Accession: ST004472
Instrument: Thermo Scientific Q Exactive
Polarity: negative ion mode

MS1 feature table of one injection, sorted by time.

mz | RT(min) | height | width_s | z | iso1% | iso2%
360.153 | 10.14 | 1.6e5 | 11 | - | - | -
123.858 | 10.14 | 1.2e5 | 12 | - | - | -
354.101 | 10.14 | 1.0e5 | 21 | - | - | -
124.905 | 10.14 | 1.0e5 | 29 | - | - | -
120.020 | 10.14 | 9.7e4 | 59 | - | - | -
123.946 | 10.14 | 9.3e4 | 28 | - | - | -
266.029 | 10.14 | 6.3e4 | 18 | - | - | -
292.069 | 10.14 | 6.3e4 | 15 | - | - | -
145.050 | 10.14 | 6.2e4 | 25 | - | - | -
365.166 | 10.14 | 5.7e4 | 11 | - | - | -
127.076 | 10.14 | 5.4e4 | 20 | - | - | -
116.928 | 10.17 | 4.8e5 | 10 | - | - | -
204.055 | 10.17 | 4.1e5 | 21 | - | - | -
212.834 | 10.17 | 3.9e5 | 28 | - | - | -
73.029 | 10.17 | 3.8e5 | 14 | - | - | -
294.179 | 10.17 | 3.2e5 | 21 | - | - | -
214.833 | 10.17 | 2.7e5 | 29 | - | - | -
221.800 | 10.17 | 2.6e5 | 18 | - | - | -
236.105 | 10.17 | 1.4e5 | 24 | - | - | -
150.056 | 10.17 | 1.3e5 | 34 | - | - | -
216.830 | 10.17 | 1.3e5 | 18 | - | - | -
251.111 | 10.17 | 1.2e5 | 6 | - | - | -
176.981 | 10.17 | 1.0e5 | 59 | - | - | -
166.014 | 10.17 | 8.2e4 | 44 | - | - | -
123.020 | 10.17 | 6.6e4 | 35 | - | - | -
105.955 | 10.17 | 6.4e4 | 37 | - | - | -
304.024 | 10.17 | 6.3e4 | 10 | - | - | -
475.128 | 10.17 | 5.2e4 | 15 | - | - | -
223.798 | 10.19 | 2.2e5 | 15 | - | - | -
119.035 | 10.19 | 2.1e5 | 46 | - | - | -
103.956 | 10.19 | 1.6e5 | 106 | - | - | -
157.872 | 10.19 | 1.2e5 | 53 | - | - | -
225.795 | 10.19 | 1.2e5 | 22 | - | - | -
221.154 | 10.19 | 1.1e5 | 8 | - | - | -
399.142 | 10.19 | 1.1e5 | 18 | - | - | -
228.064 | 10.19 | 1.0e5 | 19 | - | - | -
214.069 | 10.19 | 8.5e4 | 15 | - | - | -
131.071 | 10.19 | 6.9e4 | 14 | - | - | -
156.912 | 10.19 | 5.6e4 | 39 | - | - | -
125.854 | 10.19 | 5.2e4 | 50 | - | - | -
121.004 | 10.19 | 4.4e4 | 89 | - | - | -
370.079 | 10.21 | 1.2e5 | 13 | - | - | -
118.969 | 10.21 | 1.0e5 | 48 | - | - | -
102.019 | 10.21 | 8.4e4 | 10 | - | - | -
344.175 | 10.21 | 7.1e4 | 11 | - | - | -
129.928 | 10.21 | 6.7e4 | 15 | - | - | -
214.083 | 10.21 | 6.5e4 | 36 | - | - | -
430.087 | 10.21 | 6.3e4 | 27 | - | - | -
159.886 | 10.21 | 4.8e4 | 7 | - | - | -
131.035 | 10.21 | 4.8e4 | 22 | - | - | -
152.945 | 10.21 | 4.3e4 | 55 | - | - | -
146.045 | 10.24 | 2.5e5 | 10 | - | - | -
108.937 | 10.24 | 1.1e5 | 27 | - | - | -
312.037 | 10.24 | 5.4e4 | 10 | - | - | -
172.097 | 10.24 | 4.6e4 | 15 | - | - | -
76.970 | 10.26 | 2.4e5 | 21 | - | - | -
77.015 | 10.26 | 1.5e5 | 20 | - | - | -
217.104 | 10.26 | 1.2e5 | 25 | - | - | -
123.945 | 10.26 | 9.6e4 | 21 | - | - | -
194.045 | 10.26 | 4.9e4 | 17 | - | - | -
138.987 | 10.26 | 4.2e4 | 14 | - | - | -
120.012 | 10.26 | 4.1e4 | 14 | - | - | -
128.071 | 10.28 | 3.7e5 | 22 | - | - | -
90.971 | 10.28 | 2.6e5 | 65 | - | - | -
148.906 | 10.28 | 2.2e5 | 25 | - | - | -
122.024 | 10.28 | 6.2e4 | 18 | - | - | -
125.035 | 10.28 | 6.0e4 | 99 | - | - | -
84.009 | 10.28 | 5.8e4 | 14 | - | - | -
153.066 | 10.28 | 5.3e4 | 24 | - | - | -
165.022 | 10.28 | 4.4e4 | 10 | - | - | -
119.947 | 10.31 | 3.5e5 | 66 | - | - | -
135.045 | 10.31 | 1.1e5 | 4 | - | - | -
117.055 | 10.31 | 7.3e4 | 117 | - | - | -
100.004 | 10.31 | 6.2e4 | 109 | - | - | -
198.953 | 10.31 | 5.7e4 | 25 | - | - | -
225.168 | 10.31 | 5.7e4 | 15 | - | - | -
167.071 | 10.31 | 4.5e4 | 21 | - | - | -
148.101 | 10.33 | 1.9e5 | 7 | - | - | -
286.078 | 10.33 | 1.5e5 | 10 | - | - | -
147.987 | 10.33 | 1.5e5 | 31 | - | - | -
131.994 | 10.33 | 7.2e4 | 45 | - | - | -
131.071 | 10.33 | 7.2e4 | 110 | - | - | -
151.061 | 10.35 | 5.0e4 | 13 | - | - | -
199.055 | 10.38 | 3.8e5 | 24 | - | - | -
244.031 | 10.38 | 1.6e5 | 14 | - | - | -
301.120 | 10.38 | 6.3e4 | 14 | - | - | -
159.015 | 10.38 | 5.0e4 | 82 | - | - | -
335.095 | 10.38 | 4.5e4 | 11 | - | - | -
175.984 | 10.40 | 3.7e5 | 44 | - | - | -
100.040 | 10.40 | 1.5e5 | 20 | - | - | -
144.030 | 10.40 | 7.4e4 | 26 | - | - | -
205.867 | 10.40 | 6.7e4 | 34 | - | - | -
377.106 | 10.40 | 6.2e4 | 14 | - | - | -
123.988 | 10.42 | 7.1e4 | 34 | - | - | -
203.868 | 10.42 | 6.9e4 | 38 | - | - | -
306.033 | 10.45 | 4.7e5 | 16 | 1 | 9 | 5
290.055 | 10.45 | 2.0e5 | 32 | 1 | 9 | -
149.043 | 10.45 | 1.7e5 | 21 | - | - | -
206.002 | 10.45 | 1.5e5 | 37 | - | - | -
188.036 | 10.45 | 9.1e4 | 24 | - | - | -
